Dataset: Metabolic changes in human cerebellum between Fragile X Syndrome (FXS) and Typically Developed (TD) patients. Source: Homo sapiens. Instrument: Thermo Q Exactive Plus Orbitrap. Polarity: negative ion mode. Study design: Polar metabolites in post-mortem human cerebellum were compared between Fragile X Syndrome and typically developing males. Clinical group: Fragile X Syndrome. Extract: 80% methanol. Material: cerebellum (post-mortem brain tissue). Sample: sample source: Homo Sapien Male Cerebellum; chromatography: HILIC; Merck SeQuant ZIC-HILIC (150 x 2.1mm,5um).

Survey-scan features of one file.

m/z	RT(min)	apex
113.034	0.99	4.4e4
123.019	0.99	4.3e4
228.089	0.99	4.2e4
200.093	0.99	4.2e4
166.061	0.99	4.0e4
160.051	0.99	4.0e4
184.062	0.99	4.0e4
139.050	0.99	3.9e4
239.105	0.99	3.8e4
191.093	0.99	3.6e4
243.100	0.99	3.4e4
140.045	0.99	3.4e4
203.093	0.99	3.4e4
119.024	0.99	3.1e4
116.034	0.99	3.1e4
158.071	0.99	2.9e4
242.104	0.99	2.5e4
112.039	0.99	2.5e4
168.102	0.99	2.5e4
226.073	0.99	2.4e4
82.960	0.99	2.4e4
230.104	0.99	2.3e4
94.029	0.99	2.3e4
72.008	0.99	2.3e4
224.094	0.99	2.1e4
226.109	0.99	2.1e4
213.143	1.04	2.5e4
122.024	1.04	2.0e4
97.028	1.09	2.9e4
186.114	1.11	2.6e4
96.968	1.11	2.2e4
133.991	1.16	1.9e5
112.984	1.16	1.3e5
195.905	1.16	2.2e4
137.939	1.16	2.0e4
170.081	1.16	1.9e4
198.904	1.19	3.2e4
137.923	1.19	2.3e4
122.966	1.19	2.2e4
150.001	1.19	1.9e4
121.028	1.24	1.8e5
209.949	1.24	2.3e4
91.930	1.24	2.0e4
156.066	1.24	1.9e4
133.991	1.28	1.9e5
131.035	1.28	1.6e5
171.067	1.28	1.6e5
120.056	1.28	1.6e5
91.029	1.28	1.5e5
130.040	1.28	1.4e5
157.051	1.28	1.4e5
148.051	1.28	1.3e5
134.035	1.28	1.3e5
133.051	1.28	1.3e5
118.040	1.28	1.1e5
186.078	1.28	1.1e5
150.066	1.28	1.1e5
163.062	1.28	1.1e5
159.067	1.28	1.0e5
122.035	1.28	9.8e4
105.045	1.28	9.7e4
147.067	1.28	8.9e4
175.062	1.28	8.6e4
162.066	1.28	7.6e4
121.051	1.28	7.5e4
124.050	1.28	6.6e4
177.077	1.28	6.2e4
146.071	1.28	5.9e4
144.056	1.28	5.8e4
187.061	1.28	5.7e4
213.089	1.28	5.3e4
210.078	1.28	5.1e4
216.089	1.28	5.0e4
173.046	1.28	4.5e4
165.077	1.28	4.4e4
225.089	1.28	3.9e4
119.024	1.28	3.9e4
190.073	1.28	3.9e4
164.046	1.28	3.8e4
201.077	1.28	3.6e4
160.051	1.28	3.5e4
212.094	1.28	3.3e4
214.072	1.28	3.2e4
108.055	1.28	3.1e4
184.062	1.28	3.1e4
228.088	1.28	2.9e4
151.050	1.28	2.8e4
239.105	1.28	2.7e4
166.061	1.28	2.7e4
93.008	1.28	2.7e4
134.071	1.28	2.7e4
229.084	1.28	2.6e4
160.062	1.28	2.4e4
241.084	1.28	2.4e4
230.104	1.28	2.3e4
130.050	1.28	2.2e4
240.089	1.28	2.1e4
204.913	1.33	2.6e4
146.060	1.33	2.5e4
156.066	1.33	2.1e4
